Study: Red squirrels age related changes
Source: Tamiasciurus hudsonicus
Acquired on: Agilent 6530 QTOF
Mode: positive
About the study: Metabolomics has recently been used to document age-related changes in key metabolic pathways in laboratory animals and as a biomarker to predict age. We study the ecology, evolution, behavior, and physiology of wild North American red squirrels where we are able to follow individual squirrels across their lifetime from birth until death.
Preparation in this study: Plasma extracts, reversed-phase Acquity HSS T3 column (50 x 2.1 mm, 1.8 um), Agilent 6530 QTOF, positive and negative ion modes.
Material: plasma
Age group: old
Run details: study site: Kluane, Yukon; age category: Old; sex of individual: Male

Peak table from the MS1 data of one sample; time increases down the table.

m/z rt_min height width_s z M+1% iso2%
701.423 21.86 1.3e4 3 1 45 24
598.265 21.86 8.8e3 3 1 32 39
104.107 21.86 6.5e3 5 - - -
608.292 21.86 5.6e3 3 1 34 -
592.251 21.86 5.2e3 3 - - -
643.421 21.86 5.1e3 3 - - -
522.270 21.86 4.4e3 4 - - -
427.765 21.86 4.4e3 4 2 77 -
747.416 21.86 4.4e3 3 1 42 -
400.378 21.86 3.9e3 4 - - -
538.326 21.86 3.6e3 4 - - -
547.292 21.86 3.4e3 4 - - -
756.446 21.86 3.0e3 3 1 61 -
287.132 21.86 2.9e3 6 - - -
897.565 21.86 2.8e3 3 - - -
679.439 21.86 2.7e3 5 - - -
504.307 21.87 1.4e4 4 1 30 -
537.798 21.87 9.0e3 3 - - -
286.625 21.87 5.6e3 4 - - -
287.626 21.87 5.5e3 4 - - -
459.746 21.87 5.3e3 3 2 62 -
602.278 21.87 4.7e3 4 - - -
556.279 21.87 3.3e3 3 - - -
577.389 21.87 3.2e3 2 - - -
299.258 21.88 1.0e4 5 1 22 -
505.309 21.88 4.3e3 5 - - -
546.382 21.88 4.2e3 3 - - -
525.299 21.89 1.2e4 3 2 56 -
574.263 21.89 5.0e3 3 - - -
534.290 21.89 3.9e3 3 2 50 -
578.278 21.89 3.5e3 6 - - -
453.304 21.89 3.5e3 3 - - -
498.262 21.90 1.0e4 4 1 27 -
275.626 21.90 6.1e3 6 2 26 -
467.743 21.90 5.2e3 4 - - -
415.766 21.90 4.0e3 3 - - -
513.798 21.91 7.2e3 3 - - -
987.637 21.91 6.8e3 3 1 62 -
425.220 21.91 6.6e3 3 - - -
274.626 21.91 4.9e3 5 - - -
763.422 21.91 2.8e3 3 - - -
455.743 21.91 1.8e4 4 2 54 -
301.216 21.91 1.1e4 4 - - -
466.329 21.91 9.8e3 3 1 32 -
916.497 21.91 9.0e3 3 1 47 22
644.846 21.91 5.1e3 3 2 75 -
464.152 21.91 4.9e3 5 - - -
488.313 21.91 4.8e3 3 - - -
894.512 21.91 4.5e3 3 1 47 -
464.731 21.91 4.3e3 3 2 69 -
910.483 21.91 4.3e3 3 1 59 -
435.135 21.91 3.7e3 4 - - -
237.149 21.91 3.6e3 4 - - -
713.393 21.91 3.5e3 4 1 49 -
463.730 21.91 3.0e3 3 - - -
211.027 21.92 1.5e4 3 - - -
193.017 21.92 1.4e4 3 1 10 -
795.371 21.92 1.3e4 3 1 47 24
209.085 21.92 1.2e4 4 2 23 -
476.163 21.92 1.1e4 4 1 26 47
361.209 21.92 8.0e3 3 - - -
120.995 21.92 7.7e3 3 - - -
801.388 21.92 7.6e3 3 1 44 -
697.432 21.92 6.6e3 3 1 42 -
587.292 21.92 6.3e3 3 2 61 -
813.344 21.92 5.9e3 3 1 38 51
423.181 21.92 5.8e3 6 1 25 -
289.185 21.92 5.1e3 3 - - -
474.159 21.92 4.8e3 4 - - -
398.692 21.92 3.7e3 3 - - -
811.347 21.92 3.3e3 3 1 52 -
410.257 21.92 3.2e3 4 - - -
715.413 21.92 3.0e3 3 - - -
817.355 21.92 2.9e3 3 - - -
823.374 21.92 2.8e3 2 - - -
229.598 21.92 2.7e3 4 - - -
239.198 21.92 2.7e3 4 - - -
452.280 21.93 1.3e4 4 - - -
371.289 21.93 3.6e3 3 - - -
474.254 21.93 3.6e3 3 - - -
427.315 21.93 3.4e3 2 - - -
429.299 21.94 5.5e3 4 1 34 -
751.442 21.94 2.8e3 2 - - -
255.230 21.94 2.8e3 4 - - -
485.325 21.95 4.4e3 2 - - -
529.345 21.95 4.4e3 5 - - -
333.242 21.95 4.3e3 4 1 30 60
128.987 21.95 2.8e3 14 - - -
457.297 21.96 6.9e3 3 - - -
285.222 21.96 5.5e3 3 1 19 -
454.309 21.96 4.9e3 4 - - -
303.230 21.96 4.3e3 4 - - -
325.219 21.96 3.5e3 3 - - -
353.259 21.96 2.9e3 7 - - -
453.299 21.96 1.5e4 3 - - -
302.224 21.96 9.6e3 3 - - -
402.358 21.96 7.1e3 2 - - -
158.998 21.96 4.7e3 14 - - -
329.218 21.96 4.6e3 3 - - -
351.253 21.96 3.5e3 6 - - -
141.959 21.97 1.6e4 15 - - -
503.334 21.97 7.7e3 4 - - -
305.246 21.97 7.7e3 6 1 22 -
443.307 21.97 5.3e3 4 - - -
338.217 21.97 4.6e3 5 - - -
182.984 21.97 4.2e3 14 - - -
277.216 21.97 3.3e3 5 - - -
597.340 21.97 3.0e3 3 - - -
126.985 21.98 4.6e3 9 - - -
277.214 21.98 3.1e3 14 - - -
644.421 21.99 5.5e3 5 1 33 -
423.363 21.99 5.1e3 3 - - -
600.282 22.00 7.5e3 3 1 36 42
441.373 22.00 6.1e3 3 1 40 -
487.324 22.00 4.9e3 5 - - -
798.977 22.01 1.2e4 3 2 89 -
801.985 22.01 1.1e4 3 2 98 -
604.293 22.01 8.2e3 3 1 49 -
548.800 22.01 6.7e3 3 2 97 -
610.306 22.01 4.9e3 3 1 40 -
270.279 22.01 4.8e3 4 - - -
558.295 22.01 4.8e3 3 - - -
287.134 22.01 4.6e3 3 - - -
546.795 22.01 3.7e3 3 - - -
547.799 22.01 3.5e3 3 - - -
271.660 22.01 3.4e3 3 - - -
573.306 22.01 3.3e3 3 2 63 -
517.839 22.01 3.3e3 3 - - -
240.101 22.01 3.1e3 3 - - -
594.267 22.01 2.9e3 4 - - -
281.646 22.01 2.9e3 3 - - -
548.307 22.01 1.2e4 3 - - -
287.634 22.01 1.2e4 4 2 29 -
289.632 22.01 9.7e3 4 - - -
184.073 22.01 4.7e3 4 - - -
341.264 22.02 1.1e4 7 - - -
560.301 22.02 4.4e3 3 2 52 -
810.976 22.02 3.9e3 2 2 99 -
529.296 22.02 3.8e3 3 2 56 -
813.980 22.02 3.7e3 2 2 85 -
779.968 22.02 3.6e3 2 2 80 -
551.315 22.03 1.1e4 3 2 67 -
997.626 22.03 4.7e3 3 1 62 -
290.138 22.03 4.5e3 4 - - -
375.251 22.03 4.4e3 9 - - -
963.642 22.03 2.8e3 2 - - -
518.792 22.03 2.8e3 3 - - -
501.287 22.04 7.7e3 4 - - -
300.633 22.04 7.6e3 4 2 42 -
588.854 22.04 4.7e3 3 2 72 -
563.313 22.04 4.4e3 3 2 70 -
299.635 22.04 3.7e3 3 - - -
373.402 22.04 3.2e3 3 - - -
532.812 22.04 3.0e3 3 - - -
301.632 22.04 2.9e3 4 - - -
499.284 22.04 2.9e3 2 - - -
269.626 22.04 2.8e3 4 - - -
343.198 22.05 9.4e3 3 - - -
258.624 22.05 8.2e3 3 2 30 -
303.648 22.05 5.9e3 4 2 39 -
457.363 22.05 4.5e3 3 - - -
703.377 22.05 3.6e3 3 - - -
600.853 22.05 3.1e3 2 - - -
583.394 22.05 2.9e3 2 - - -
530.793 22.05 2.7e3 4 - - -
657.370 22.06 6.8e3 4 1 54 -
454.332 22.06 5.8e3 4 - - -
663.385 22.06 3.4e3 3 - - -
439.350 22.06 2.9e3 2 - - -
347.221 22.06 1.5e4 3 1 20 -
270.624 22.06 1.1e4 3 2 29 -
363.306 22.06 4.0e3 4 - - -
380.334 22.06 4.0e3 5 1 29 -
349.237 22.06 3.9e3 3 - - -
440.282 22.06 3.6e3 2 - - -
371.249 22.07 8.9e3 4 1 25 -
548.279 22.07 7.5e3 3 - - -
531.347 22.07 7.0e3 4 - - -
257.212 22.07 4.1e3 3 - - -
282.625 22.07 3.8e3 3 - - -
279.197 22.08 1.4e4 2 - - -
508.340 22.08 9.9e3 4 1 41 -
99.970 22.08 8.9e3 14 - - -
530.322 22.08 5.2e3 4 - - -
331.241 22.08 3.4e3 4 - - -
140.961 22.08 3.2e3 15 - - -
145.954 22.09 1.1e4 15 1 12 15
246.186 22.09 1.1e4 3 - - -
275.164 22.09 1.0e4 3 - - -
398.364 22.09 8.9e3 3 1 30 -
140.994 22.09 7.9e3 14 - - -
438.357 22.09 6.2e3 3 - - -
142.988 22.09 3.5e3 13 - - -
239.151 22.09 3.4e3 4 - - -
335.254 22.09 3.3e3 3 - - -
575.379 22.10 1.6e4 3 1 28 -
424.364 22.10 1.2e4 5 1 31 -
253.181 22.10 1.2e4 4 1 17 -
311.257 22.10 7.4e3 2 - - -
407.336 22.10 7.4e3 5 1 28 -
245.163 22.10 4.5e3 3 - - -
189.620 22.10 4.1e3 2 - - -
101.965 22.10 3.6e3 14 - - -
313.273 22.10 3.3e3 2 - - -
396.213 22.10 3.2e3 2 - - -
620.411 22.11 9.1e3 3 1 25 -
415.296 22.11 4.0e3 3 - - -
283.177 22.11 3.4e3 3 - - -
451.363 22.11 1.2e4 3 1 26 -
604.294 22.11 6.6e3 2 1 47 -
495.389 22.11 6.0e3 4 - - -
614.447 22.11 6.0e3 3 1 41 -
104.107 22.11 5.8e3 3 - - -
600.284 22.11 5.0e3 2 - - -
428.772 22.11 4.3e3 2 - - -
549.299 22.12 1.6e4 3 2 42 -
512.416 22.12 1.6e4 5 - - -
801.985 22.12 1.3e4 3 2 100 -
287.634 22.12 1.1e4 4 2 34 -
289.632 22.12 9.1e3 4 - - -
547.802 22.12 5.7e3 4 - - -
559.299 22.12 5.6e3 4 2 44 -
658.474 22.12 5.0e3 3 - - -
287.134 22.12 4.9e3 3 - - -
550.802 22.12 3.8e3 4 - - -
623.439 22.12 3.8e3 2 1 45 -
806.464 22.12 3.2e3 3 - - -
271.658 22.12 3.0e3 4 - - -
615.261 22.12 2.8e3 3 - - -
807.965 22.13 1.2e4 3 2 81 -
429.780 22.13 1.1e4 5 1 17 -
806.965 22.13 6.4e3 3 2 70 -
813.984 22.13 4.1e3 5 2 102 -
809.963 22.13 3.9e3 3 - - -
707.455 22.14 1.4e4 4 1 38 14
810.978 22.14 1.3e4 4 2 97 -
560.300 22.14 7.8e3 6 2 67 -
819.965 22.14 5.4e3 4 2 77 -
702.501 22.14 3.0e3 4 1 47 -
822.976 22.15 5.1e3 4 2 99 -
265.253 22.16 1.2e4 4 1 17 -
751.482 22.16 1.1e4 4 1 43 -
563.314 22.16 6.4e3 4 2 69 -
561.799 22.16 2.8e3 5 - - -
795.506 22.16 9.9e3 3 - - -
556.442 22.16 6.5e3 5 1 32 -
441.780 22.16 3.3e3 4 2 76 -
979.579 22.17 8.1e3 3 1 54 22
955.579 22.17 7.8e3 3 - - -
839.533 22.17 6.0e3 3 1 55 22
398.220 22.17 3.4e3 9 - - -
377.236 22.18 1.2e4 3 1 22 -
605.423 22.18 8.5e3 4 1 38 -
789.965 22.18 6.5e3 2 1 49 -
790.491 22.18 5.4e3 4 - - -
269.247 22.18 4.6e3 4 - - -
530.793 22.18 4.4e3 4 - - -
292.149 22.18 4.1e3 6 - - -
339.221 22.18 3.3e3 5 - - -
600.464 22.18 3.2e3 4 - - -
399.220 22.19 1.5e4 5 1 29 -
995.614 22.19 1.0e4 3 1 58 -
536.299 22.19 8.4e3 4 2 46 -
528.306 22.19 7.9e3 5 - - -
786.975 22.19 6.6e3 4 2 87 -
765.968 22.19 6.2e3 3 1 42 -
506.296 22.19 6.2e3 3 - - -
417.780 22.19 5.9e3 4 - - -
258.624 22.19 5.3e3 6 2 35 -
184.073 22.19 5.2e3 4 - - -
270.624 22.19 3.8e3 3 2 34 -
506.791 22.19 3.4e3 3 - - -
649.449 22.19 3.4e3 4 1 49 -
883.554 22.19 3.0e3 3 1 63 -
419.278 22.19 2.8e3 5 - - -
571.348 22.19 2.7e3 6 - - -
515.312 22.20 1.5e4 3 2 53 -
276.634 22.20 7.1e3 3 2 24 -
534.347 22.20 6.6e3 3 - - -
774.976 22.20 6.5e3 3 2 90 -
240.100 22.20 4.6e3 3 - - -
275.635 22.20 4.5e3 4 2 36 -
535.312 22.20 4.4e3 4 - - -
516.308 22.20 4.3e3 3 - - -
763.477 22.20 3.8e3 2 - - -
538.296 22.20 3.4e3 3 - - -
970.632 22.20 3.4e3 3 - - -
524.798 22.20 3.1e3 2 - - -
795.963 22.20 2.8e3 4 - - -
556.337 22.20 2.8e3 5 - - -
277.633 22.20 2.7e3 3 - - -
293.247 22.21 4.8e3 5 - - -
580.301 22.21 4.4e3 2 - - -
971.626 22.21 3.3e3 3 - - -
592.333 22.21 3.2e3 5 1 39 -
556.330 22.21 3.0e3 5 1 44 -
463.304 22.21 9.5e3 4 - - -
476.283 22.21 7.0e3 3 - - -
475.306 22.21 5.8e3 4 - - -
464.301 22.21 3.2e3 5 - - -
410.258 22.22 1.7e4 3 1 23 -
807.440 22.22 9.2e3 3 1 53 -
273.648 22.22 5.9e3 4 - - -
866.513 22.22 4.2e3 6 1 48 -
576.280 22.22 3.6e3 4 - - -
339.225 22.22 3.3e3 4 - - -
216.092 22.22 3.3e3 3 - - -
507.330 22.23 1.4e4 4 - - -
353.177 22.23 5.7e3 3 - - -
297.240 22.23 5.0e3 4 - - -
618.379 22.23 4.5e3 4 1 55 -
842.516 22.23 3.9e3 6 1 52 -
600.281 22.23 3.7e3 5 - - -
294.176 22.23 3.4e3 3 - - -
864.501 22.24 6.2e3 5 1 51 -
101.965 22.24 3.9e3 6 - - -
251.165 22.24 3.6e3 2 - - -
723.449 22.24 3.3e3 2 - - -
551.354 22.25 1.6e4 3 - - -
333.243 22.25 1.0e4 5 1 29 25
292.655 22.25 8.3e3 3 2 37 -
590.421 22.25 6.0e3 3 1 42 -
116.986 22.25 5.0e3 6 - - -
301.640 22.25 3.1e3 4 - - -
613.367 22.25 3.1e3 3 - - -
158.999 22.25 3.1e3 5 - - -
437.307 22.25 2.8e3 2 - - -
529.352 22.26 1.8e4 3 - - -
141.959 22.26 1.3e4 6 - - -
145.954 22.26 1.3e4 6 - - -
333.240 22.26 1.2e4 3 1 26 22
875.478 22.26 1.1e4 3 1 53 -
387.251 22.26 1.0e4 3 1 25 -
99.969 22.26 1.0e4 6 - - -
357.240 22.26 9.0e3 3 - - -
140.995 22.26 8.7e3 6 - - -
325.218 22.26 7.8e3 2 - - -
504.313 22.26 6.8e3 4 - - -
636.389 22.26 6.4e3 3 1 36 -
305.245 22.26 6.2e3 4 1 25 -
471.347 22.26 6.1e3 4 1 38 -
658.374 22.26 5.1e3 3 - - -
485.328 22.26 4.1e3 4 - - -
126.986 22.26 3.9e3 5 - - -
142.990 22.26 3.6e3 6 - - -
347.252 22.26 3.3e3 2 - - -
140.961 22.26 3.2e3 5 - - -
453.327 22.26 2.8e3 2 - - -
382.273 22.26 2.8e3 5 - - -
595.382 22.26 1.6e4 4 - - -
650.404 22.26 1.3e4 3 1 40 19
672.386 22.26 1.1e4 3 1 44 -
634.449 22.26 5.3e3 3 - - -
329.181 22.26 5.3e3 4 - - -
689.389 22.26 5.1e3 3 1 62 -
167.013 22.26 4.7e3 5 - - -
303.231 22.26 4.1e3 5 - - -
375.249 22.26 3.7e3 5 - - -
182.982 22.26 3.4e3 5 - - -
510.351 22.26 2.8e3 2 - - -
441.315 22.26 2.7e3 4 - - -
299.258 22.27 1.7e4 3 1 22 -
683.434 22.27 1.4e4 3 1 41 -
312.225 22.27 6.8e3 2 - - -
592.338 22.28 1.1e4 3 1 37 -
727.459 22.28 1.1e4 3 - - -
277.632 22.28 8.1e3 7 - - -
416.772 22.28 8.0e3 2 - - -
275.634 22.28 7.8e3 4 - - -
536.298 22.28 4.0e3 2 - - -
598.269 22.28 3.3e3 8 - - -
524.800 22.29 1.9e4 5 2 103 -
276.634 22.29 1.8e4 7 2 30 -
765.986 22.29 1.7e4 5 2 80 -
771.479 22.29 1.2e4 4 - - -
770.965 22.29 8.3e3 4 - - -
764.481 22.29 7.2e3 4 2 49 -
298.146 22.29 6.3e3 4 - - -
580.299 22.29 4.6e3 3 - - -
297.649 22.29 4.3e3 7 - - -
815.516 22.29 4.1e3 5 1 53 18
610.370 22.29 3.2e3 3 - - -
767.508 22.29 3.0e3 3 - - -
478.327 22.30 8.4e3 4 1 34 -
989.620 22.32 3.7e3 3 2 104 -
859.544 22.32 2.8e3 5 1 57 27
971.612 22.33 1.1e4 4 1 55 26
567.283 22.33 8.6e3 3 - - -
741.954 22.33 2.9e3 2 1 47 -
963.673 22.33 2.8e3 3 1 63 -
655.335 22.34 1.1e4 3 1 38 -
611.309 22.34 1.1e4 3 1 48 -
975.640 22.34 8.4e3 3 1 54 28
775.982 22.34 6.3e3 4 2 89 -
494.293 22.34 6.3e3 3 2 68 -
528.820 22.34 5.9e3 4 - - -
537.308 22.34 4.4e3 4 2 74 -
997.627 22.34 4.3e3 3 1 44 -
516.816 22.34 4.1e3 6 - - -
778.993 22.34 3.2e3 3 2 103 -
